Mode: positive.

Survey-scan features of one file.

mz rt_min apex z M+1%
778.539 16.02 2.6e1 - -
696.662 16.02 2.5e1 - -
685.645 16.02 1.9e1 - -
622.628 16.03 6.6e1 - -
540.546 16.03 6.3e1 - -
680.696 16.03 3.9e1 - -
200.164 16.03 3.5e1 - -
677.664 16.03 3.1e1 - -
256.146 16.03 2.2e1 - -
471.237 16.03 2.2e1 - -
142.989 16.03 2.0e1 - -
223.153 16.03 1.9e1 - -
588.546 16.04 5.5e1 - -
510.498 16.04 4.3e1 - -
551.528 16.04 4.1e1 - -
649.635 16.04 3.9e1 - -
901.553 16.04 3.3e1 1 60
675.660 16.04 2.8e1 - -
333.297 16.04 2.0e1 - -
564.543 16.05 8.2e1 - -
593.574 16.05 4.7e1 - -
628.578 16.05 4.1e1 - -
570.589 16.05 2.9e1 - -
720.720 16.05 2.1e1 - -
676.663 16.06 5.1e1 - -
658.621 16.06 5.0e1 - -
496.481 16.06 3.3e1 - -
611.626 16.06 3.1e1 - -
498.498 16.06 3.0e1 - -
757.547 16.06 2.6e1 - -
662.646 16.07 5.4e1 - -
630.595 16.07 5.1e1 - -
522.496 16.07 4.4e1 - -
656.595 16.07 3.8e1 - -
661.639 16.07 3.5e1 - -
537.517 16.07 3.1e1 - -
515.360 16.07 2.2e1 - -
664.668 16.08 5.7e1 - -
811.491 16.08 4.9e1 1 70
635.629 16.08 4.6e1 - -
413.272 16.08 3.4e1 - -
427.298 16.08 2.9e1 - -
645.614 16.08 2.8e1 - -
518.470 16.08 2.3e1 - -
688.662 16.08 4.4e1 - -
702.701 16.08 4.2e1 - -
692.702 16.08 3.9e1 - -
640.610 16.08 3.8e1 - -
782.564 16.08 3.4e1 - -
535.498 16.08 3.2e1 - -
661.649 16.08 2.9e1 - -
622.621 16.09 7.9e1 - -
536.520 16.09 4.9e1 - -
595.595 16.09 4.8e1 - -
756.547 16.09 4.3e1 - -
663.647 16.09 4.0e1 - -
651.647 16.09 4.0e1 - -
614.561 16.09 3.8e1 - -
617.570 16.09 3.6e1 - -
141.981 16.09 3.4e1 - -
631.597 16.09 3.3e1 - -
471.249 16.09 2.0e1 - -
538.529 16.10 7.3e1 - -
548.515 16.10 6.2e1 - -
652.670 16.10 4.6e1 - -
605.572 16.10 4.5e1 - -
534.501 16.10 4.2e1 - -
633.616 16.10 3.5e1 - -
670.619 16.10 3.4e1 - -
714.681 16.10 3.2e1 - -
673.647 16.10 3.1e1 - -
528.539 16.10 3.0e1 - -
629.582 16.10 2.8e1 - -
633.419 16.10 2.8e1 - -
742.718 16.10 1.9e1 - -
610.619 16.11 6.2e1 - -
674.643 16.11 5.2e1 - -
601.418 16.11 3.6e1 - -
572.514 16.11 3.5e1 - -
586.521 16.11 3.4e1 - -
551.536 16.11 3.4e1 - -
555.563 16.11 3.1e1 - -
506.466 16.11 2.2e1 - -
783.582 16.11 2.1e1 - -
734.775 16.11 1.9e1 - -
582.589 16.12 7.4e1 - -
638.648 16.12 7.3e1 - -
562.529 16.12 6.2e1 - -
689.668 16.12 3.1e1 - -
561.513 16.12 2.6e1 - -
568.574 16.13 7.8e1 - -
576.541 16.13 6.9e1 - -
664.657 16.13 5.0e1 - -
581.582 16.13 4.6e1 - -
617.417 16.13 4.1e1 - -
728.702 16.13 2.7e1 - -
514.535 16.13 2.2e1 - -
601.544 16.13 2.0e1 - -
726.669 16.13 2.0e1 - -
746.737 16.13 1.9e1 - -
